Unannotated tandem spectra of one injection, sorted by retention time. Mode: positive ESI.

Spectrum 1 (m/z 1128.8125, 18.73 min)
strong (>30%): 644.4317 645.4481 661.4263 662.4265 663.4377 1110.8713
medium (5-30%): 626.5260 643.4807 658.5481 659.4983 675.4715 676.4446 677.4636
weak (<5%): 592.4732 593.5469 594.4610 627.4733 657.5706 945.8140 962.8609 963.8171 1084.9370

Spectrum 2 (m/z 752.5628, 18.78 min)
strong (>30%): 104.1066 184.0729 752.5649
medium (5-30%): 166.0623 466.3285
weak (<5%): 169.0261 210.0883 514.3289

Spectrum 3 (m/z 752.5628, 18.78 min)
strong (>30%): 183.9724 611.5316 734.6725
medium (5-30%): 448.3502 466.4126 496.3868 514.2987 526.4199 572.6227 639.5472 694.5561 716.7068 733.7912 735.6504
weak (<5%): 470.3976 590.6212 597.4210 638.5928 692.6223 693.7354 706.6171 709.6780 717.5089 720.6786

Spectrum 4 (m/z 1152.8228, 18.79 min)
strong (>30%): 657.3756 661.3923 675.3882 1134.7952
medium (5-30%): 639.5209 643.3496
weak (<5%): 592.4249 606.3798 625.5259 658.0211 987.7216

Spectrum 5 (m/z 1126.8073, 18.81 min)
strong (>30%): 643.3887 661.3901 675.3619
medium (5-30%): 625.3687 657.3790 961.8506 1108.8115 1126.7965
weak (<5%): 592.3538 639.4810 662.0372

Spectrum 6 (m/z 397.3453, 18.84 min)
strong (>30%): 261.1876
medium (5-30%): 135.1227 149.1486 161.1120 163.1008 175.0075 177.1653 257.1385 271.1281 275.2012 315.2726 339.3043 379.2945
weak (<5%): 109.1001 121.1078 123.1439 147.1240 157.1035 165.0916 189.1348 191.1021 203.0957 205.1467 217.2347 229.1385 231.1084 243.1697 253.1821 287.2159 295.2444 301.2705 313.3215 327.2570

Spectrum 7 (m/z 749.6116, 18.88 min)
strong (>30%): 477.4406 505.4358
medium (5-30%): 184.0729 199.1800 227.1751 245.1854 392.3510 410.3615 491.4551 519.4512 633.5934 647.6023 707.6275
weak (<5%): 95.0853 109.1004 132.1017 155.1178 200.1644 378.3004 436.4135 449.4466 450.4286 523.4473 590.5203 594.5124 619.5747

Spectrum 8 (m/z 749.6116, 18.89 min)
strong (>30%): 636.5243
medium (5-30%): 245.1303 358.2599 505.4263 618.5591 731.6616
weak (<5%): 523.4271 608.5799 650.6944 721.6939 730.8141

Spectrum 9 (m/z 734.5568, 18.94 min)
strong (>30%): 183.9978
medium (5-30%): 184.9826 474.4016 496.3802 536.5016 554.5077 572.5174 716.6155
weak (<5%): 186.0150 276.2373 456.4350 478.2848 556.5438 593.6195 685.2574 715.5836

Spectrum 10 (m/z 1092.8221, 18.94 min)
strong (>30%): 123.0643 158.8880 166.0719 227.0560 231.7370 258.1973 269.9947 270.0121 409.2731 527.4669 535.4460 553.6879 609.3954 620.5317 634.0355 786.4034 925.0175

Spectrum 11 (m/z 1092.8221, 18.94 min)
strong (>30%): 609.4983 627.4217
medium (5-30%): 558.5137 591.4081 641.5413 961.8071 1074.8285
weak (<5%): 478.4297 623.5357 628.1902 645.4996 943.6734

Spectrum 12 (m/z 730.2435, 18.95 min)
strong (>30%): 184.0730 237.0788 575.5020
medium (5-30%): 251.2368 311.0974
weak (<5%): 104.1066 163.0603

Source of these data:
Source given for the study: soil microbial community
Mass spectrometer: LTQ Orbitrap Velos Pro
Time: 90 min after wet-up
Method: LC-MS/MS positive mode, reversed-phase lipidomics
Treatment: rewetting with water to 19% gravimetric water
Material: arid grassland soil
Study: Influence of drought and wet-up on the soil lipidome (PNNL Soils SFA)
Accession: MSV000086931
